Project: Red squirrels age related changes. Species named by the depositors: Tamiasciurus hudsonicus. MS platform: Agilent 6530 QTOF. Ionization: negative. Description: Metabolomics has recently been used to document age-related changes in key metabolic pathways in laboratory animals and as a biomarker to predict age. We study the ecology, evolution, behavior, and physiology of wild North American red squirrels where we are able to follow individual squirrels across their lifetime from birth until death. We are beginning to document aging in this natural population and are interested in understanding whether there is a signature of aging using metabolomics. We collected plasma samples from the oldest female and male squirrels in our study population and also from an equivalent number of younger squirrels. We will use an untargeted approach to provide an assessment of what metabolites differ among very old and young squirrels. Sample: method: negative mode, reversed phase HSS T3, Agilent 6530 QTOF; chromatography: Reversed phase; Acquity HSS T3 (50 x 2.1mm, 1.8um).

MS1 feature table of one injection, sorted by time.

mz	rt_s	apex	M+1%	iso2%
768.294	1327	1.7e3	-	-
467.335	1327	1.6e3	40	-
357.208	1327	8.7e3	25	-
636.262	1327	6.9e3	38	-
354.114	1327	4.0e3	-	-
744.519	1327	3.1e3	58	-
882.584	1327	3.0e3	59	-
694.289	1327	2.8e3	36	-
864.572	1327	1.8e3	48	-
557.454	1327	1.4e3	-	-
650.277	1328	8.2e3	41	12
497.343	1328	2.1e3	-	-
967.004	1328	1.7e3	23	-
504.311	1328	8.4e3	-	-
386.198	1329	4.8e3	-	-
818.592	1329	3.4e3	52	16
341.214	1329	2.3e3	-	-
602.303	1329	3.3e3	-	-
528.311	1329	2.6e3	-	-
674.279	1329	2.3e3	46	-
576.204	1330	1.7e3	-	-
544.269	1330	4.4e3	-	-
249.186	1331	8.6e3	24	-
323.259	1331	4.9e3	24	-
439.341	1331	3.9e3	31	-
340.256	1331	2.1e3	-	-
842.589	1331	2.0e3	-	-
790.557	1331	1.4e3	-	-
225.186	1332	9.8e3	18	-
626.277	1332	8.0e3	38	12
480.315	1332	6.5e3	-	-
794.590	1332	5.7e3	45	-
365.268	1332	7.3e3	33	-
453.288	1332	6.4e3	-	-
614.341	1332	4.9e3	-	-
598.290	1332	4.9e3	32	42
947.614	1332	3.2e3	53	-
670.290	1332	2.3e3	43	-
744.298	1332	1.5e3	-	-
339.254	1333	8.9e3	-	-
526.297	1333	4.9e3	-	-
676.305	1333	4.3e3	37	-
415.250	1333	1.7e3	-	-
666.276	1333	1.7e3	35	45
349.245	1333	1.4e3	-	-
520.264	1333	1.4e3	-	-
367.246	1333	7.6e3	24	-
437.326	1333	6.2e3	33	-
375.254	1333	3.6e3	27	-
337.231	1333	2.0e3	-	-
257.212	1334	4.3e3	-	-
345.243	1334	4.2e3	-	-
379.268	1334	2.4e3	-	-
595.387	1334	1.9e3	47	-
527.310	1334	1.8e3	-	-
580.316	1334	6.1e3	35	-
658.332	1334	3.2e3	34	-
185.118	1334	2.9e3	-	-
163.897	1334	1.8e3	-	-
522.332	1334	1.6e3	-	-
119.907	1334	1.4e3	-	-
144.923	1335	7.5e3	16	-
549.377	1335	2.3e3	-	-
385.259	1335	6.9e3	-	-
435.313	1335	6.1e3	31	-
502.296	1335	3.9e3	-	-
174.955	1335	3.8e3	-	-
101.935	1335	3.1e3	-	-
369.241	1335	2.4e3	-	-
327.254	1335	2.4e3	-	-
319.244	1335	2.2e3	-	-
117.928	1335	1.7e3	-	-
363.254	1336	9.1e3	19	-
861.552	1336	8.5e3	-	-
481.351	1336	7.7e3	-	-
351.254	1336	5.0e3	21	-
381.260	1336	4.2e3	-	-
134.893	1336	2.8e3	-	-
503.329	1336	2.6e3	-	-
364.254	1336	2.3e3	-	-
433.220	1336	2.2e3	-	-
485.330	1336	2.0e3	31	-
449.321	1336	1.8e3	-	-
128.950	1336	1.7e3	-	-
275.169	1336	1.4e3	-	-
397.171	1336	3.6e3	42	-
387.252	1336	3.1e3	-	-
483.360	1336	2.8e3	-	-
462.331	1336	2.6e3	-	-
416.145	1336	2.1e3	-	-
604.317	1336	2.1e3	-	-
816.572	1336	1.9e3	-	-
334.223	1336	1.7e3	-	-
259.191	1336	1.5e3	-	-
612.263	1337	6.2e3	47	-
643.531	1337	2.6e3	50	-
426.174	1337	2.6e3	-	-
445.177	1337	2.4e3	-	-
958.676	1337	2.2e3	64	-
610.321	1337	2.2e3	-	-
